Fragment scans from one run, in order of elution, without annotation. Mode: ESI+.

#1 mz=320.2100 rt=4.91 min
mass=70.0253;height=58|mass=84.0438;height=100|mass=86.0599;height=49|mass=91.0186;height=35|mass=93.0046;height=29|mass=95.0497;height=28|mass=98.9387;height=33|mass=103.0196;height=112|mass=110.0394;height=150|mass=116.0412;height=33|mass=120.0498;height=1000|mass=121.0537;height=107|mass=125.0395;height=33|mass=129.0732;height=44|mass=130.9707;height=49|mass=131.0215;height=48|mass=137.0501;height=28|mass=138.0505;height=28|mass=155.0555;height=32|mass=158.0667;height=35|mass=166.0614;height=91|mass=167.0642;height=34|mass=195.0594;height=33|mass=209.1433;height=289|mass=210.1440;height=27|mass=234.0961;height=31|mass=251.1371;height=32

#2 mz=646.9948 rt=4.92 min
mass=86.0609;height=95|mass=104.0218;height=97|mass=120.0507;height=324|mass=183.1255;height=118|mass=195.0895;height=238|mass=198.1028;height=117|mass=212.1167;height=148|mass=217.0604;height=173|mass=217.1107;height=93|mass=226.0992;height=198|mass=244.1109;height=166|mass=266.1113;height=237|mass=278.1318;height=135|mass=305.1483;height=98|mass=314.1595;height=119|mass=315.1469;height=103|mass=323.1546;height=171|mass=331.1493;height=295|mass=363.1677;height=256|mass=377.2057;height=120|mass=395.2243;height=123|mass=396.2202;height=91|mass=419.7135;height=306|mass=420.2158;height=178|mass=428.2064;height=1000|mass=429.2092;height=230|mass=468.2381;height=212|mass=526.2635;height=93|mass=558.2891;height=110|mass=567.7964;height=91|mass=573.3149;height=107|mass=607.8243;height=176|mass=616.8300;height=126|mass=617.3339;height=127|mass=628.2980;height=145|mass=644.0128;height=92

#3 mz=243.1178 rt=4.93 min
mass=71.9129;height=40|mass=84.0431;height=43|mass=93.0110;height=39|mass=98.9409;height=1000|mass=107.0270;height=30|mass=110.0379;height=68|mass=116.9541;height=423|mass=120.0487;height=113|mass=124.0559;height=59|mass=130.0354;height=53|mass=134.9671;height=134|mass=139.9745;height=35|mass=141.0715;height=32|mass=154.0472;height=170|mass=159.0618;height=43|mass=170.0356;height=37|mass=243.1182;height=48

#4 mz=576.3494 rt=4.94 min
mass=70.0261;height=52|mass=86.0610;height=38|mass=110.0385;height=520|mass=111.0460;height=46|mass=116.0401;height=131|mass=117.0412;height=30|mass=129.0714;height=47|mass=138.0370;height=62|mass=166.0371;height=48|mass=178.1095;height=215|mass=179.1129;height=47|mass=183.1259;height=805|mass=184.1272;height=66|mass=206.1082;height=64|mass=211.1227;height=675|mass=212.1259;height=120|mass=213.1011;height=37|mass=217.0949;height=40|mass=223.1360;height=1000|mass=224.1373;height=131|mass=225.1424;height=29|mass=227.0870;height=32|mass=229.1367;height=138|mass=234.1045;height=29|mass=235.1007;height=40|mass=251.1333;height=655|mass=252.1379;height=90|mass=266.1095;height=42|mass=314.1588;height=29|mass=324.2132;height=43|mass=326.1933;height=211|mass=327.2009;height=55|mass=363.1686;height=40|mass=439.2852;height=56|mass=461.2782;height=83|mass=576.3478;height=116

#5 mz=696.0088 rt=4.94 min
mass=120.0505;height=349|mass=195.0879;height=148|mass=198.1035;height=130|mass=212.1196;height=156|mass=216.0779;height=140|mass=217.0609;height=92|mass=226.0987;height=167|mass=229.1368;height=96|mass=234.0908;height=97|mass=235.1014;height=128|mass=245.1011;height=105|mass=269.0913;height=155|mass=278.1358;height=162|mass=285.0864;height=98|mass=296.1458;height=122|mass=314.1198;height=130|mass=314.1596;height=102|mass=323.1564;height=243|mass=324.1547;height=105|mass=331.1499;height=380|mass=341.1699;height=100|mass=363.1691;height=138|mass=367.2226;height=96|mass=380.1620;height=108|mass=395.2245;height=121|mass=397.1613;height=91|mass=413.1467;height=153|mass=428.2076;height=1000|mass=429.2106;height=154|mass=493.2315;height=167|mass=526.2646;height=96|mass=542.2606;height=206|mass=631.8017;height=118|mass=632.3114;height=119|mass=681.3388;height=106|mass=690.8482;height=126

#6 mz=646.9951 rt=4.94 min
mass=70.0247;height=151|mass=120.0484;height=280|mass=129.0715;height=141|mass=183.1243;height=117|mass=195.0922;height=204|mass=212.1174;height=232|mass=226.1000;height=396|mass=234.0918;height=118|mass=235.1008;height=210|mass=244.1120;height=311|mass=266.1074;height=172|mass=278.1319;height=142|mass=296.1452;height=234|mass=314.1585;height=170|mass=315.1405;height=157|mass=323.1560;height=184|mass=331.1505;height=245|mass=363.1695;height=291|mass=395.2198;height=167|mass=405.7169;height=109|mass=419.7102;height=179|mass=420.2158;height=140|mass=428.2072;height=1000|mass=429.2043;height=157|mass=468.2406;height=125|mass=500.2378;height=109|mass=526.2614;height=122|mass=558.2888;height=214|mass=567.2971;height=234|mass=567.7939;height=123|mass=573.3102;height=130|mass=602.8245;height=113|mass=608.3244;height=109|mass=616.8253;height=117|mass=617.3331;height=200|mass=628.2964;height=200

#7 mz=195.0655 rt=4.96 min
mass=69.0063;height=20|mass=70.0264;height=23|mass=81.0067;height=11|mass=83.0229;height=66|mass=98.0250;height=30|mass=109.0069;height=43|mass=110.0389;height=234|mass=111.0230;height=17|mass=111.0422;height=12|mass=123.0123;height=154|mass=124.0805;height=16|mass=136.0219;height=10|mass=138.0375;height=1000|mass=139.0402;height=30|mass=154.0478;height=37|mass=195.0651;height=242

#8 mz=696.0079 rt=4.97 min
mass=70.0258;height=165|mass=104.0187;height=112|mass=120.0492;height=311|mass=195.0866;height=185|mass=211.1258;height=113|mass=212.1193;height=106|mass=216.0803;height=134|mass=226.1010;height=342|mass=229.1358;height=184|mass=244.1110;height=135|mass=269.0934;height=152|mass=278.1337;height=196|mass=285.0844;height=118|mass=313.1366;height=112|mass=314.1247;height=172|mass=323.1563;height=341|mass=331.1484;height=533|mass=341.1704;height=172|mass=363.1714;height=136|mass=367.2287;height=148|mass=377.2141;height=139|mass=388.1630;height=120|mass=395.2223;height=162|mass=397.1581;height=121|mass=413.1529;height=164|mass=428.2079;height=1000|mass=429.2071;height=264|mass=430.2092;height=162|mass=493.2346;height=249|mass=526.2607;height=146|mass=542.2645;height=162|mass=553.2658;height=113|mass=575.2780;height=120|mass=641.3171;height=160|mass=681.3460;height=109|mass=690.3450;height=149

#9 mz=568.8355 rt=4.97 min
mass=70.0259;height=80|mass=86.0612;height=62|mass=101.0376;height=54|mass=110.0382;height=160|mass=116.0373;height=56|mass=120.0497;height=78|mass=129.0719;height=145|mass=133.0309;height=90|mass=155.0605;height=48|mass=167.0857;height=45|mass=183.1267;height=80|mass=195.0659;height=168|mass=213.0665;height=233|mass=215.1198;height=52|mass=226.1006;height=307|mass=227.0999;height=63|mass=229.1346;height=71|mass=230.0951;height=1000|mass=231.0983;height=116|mass=243.1223;height=49|mass=244.1504;height=51|mass=326.1709;height=51|mass=339.1885;height=156|mass=428.2075;height=49|mass=450.2304;height=48|mass=453.2748;height=63|mass=468.2437;height=241|mass=469.2445;height=79|mass=525.7598;height=62|mass=553.3336;height=47|mass=554.3359;height=58|mass=565.3217;height=44|mass=566.3609;height=58|mass=567.3001;height=72

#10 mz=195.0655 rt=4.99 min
mass=69.0056;height=18|mass=70.0260;height=18|mass=81.0069;height=11|mass=83.0234;height=85|mass=98.0251;height=25|mass=109.0070;height=55|mass=110.0389;height=290|mass=111.0222;height=17|mass=123.0123;height=165|mass=124.0817;height=22|mass=138.0372;height=1000|mass=139.0409;height=54|mass=154.0461;height=17|mass=195.0651;height=256

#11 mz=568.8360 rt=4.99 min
mass=70.0259;height=74|mass=84.0420;height=69|mass=86.0601;height=108|mass=129.0728;height=134|mass=133.0316;height=100|mass=136.0471;height=55|mass=169.1111;height=53|mass=195.0679;height=132|mass=197.1063;height=65|mass=198.1070;height=53|mass=209.0683;height=61|mass=213.0662;height=101|mass=215.1158;height=46|mass=217.1093;height=41|mass=226.1013;height=256|mass=229.1366;height=111|mass=230.0957;height=1000|mass=231.0949;height=176|mass=238.0967;height=44|mass=239.0960;height=59|mass=243.1208;height=62|mass=244.1133;height=44|mass=262.1036;height=43|mass=266.1408;height=41|mass=339.1869;height=263|mass=340.1996;height=46|mass=356.2110;height=64|mass=369.2051;height=41|mass=371.1581;height=45|mass=397.2033;height=46|mass=440.2548;height=41|mass=441.2025;height=82|mass=453.2668;height=44|mass=468.2384;height=242|mass=469.2421;height=67|mass=566.3199;height=57

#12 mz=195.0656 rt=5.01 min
mass=69.0050;height=14|mass=70.0254;height=16|mass=83.0235;height=89|mass=97.0051;height=11|mass=98.0262;height=43|mass=109.0071;height=44|mass=110.0389;height=257|mass=111.0231;height=12|mass=123.0123;height=188|mass=138.0375;height=1000|mass=139.0410;height=42|mass=154.0462;height=27|mass=169.1112;height=12|mass=195.0655;height=236

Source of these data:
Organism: Paenibacillus
Acquired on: impact HD
Time: 48 h
Medium: BHI
Treatment: coffee extract
Material: bacterial culture extract
Dataset: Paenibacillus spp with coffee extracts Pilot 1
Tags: Paenibacillus, Coffee
Repository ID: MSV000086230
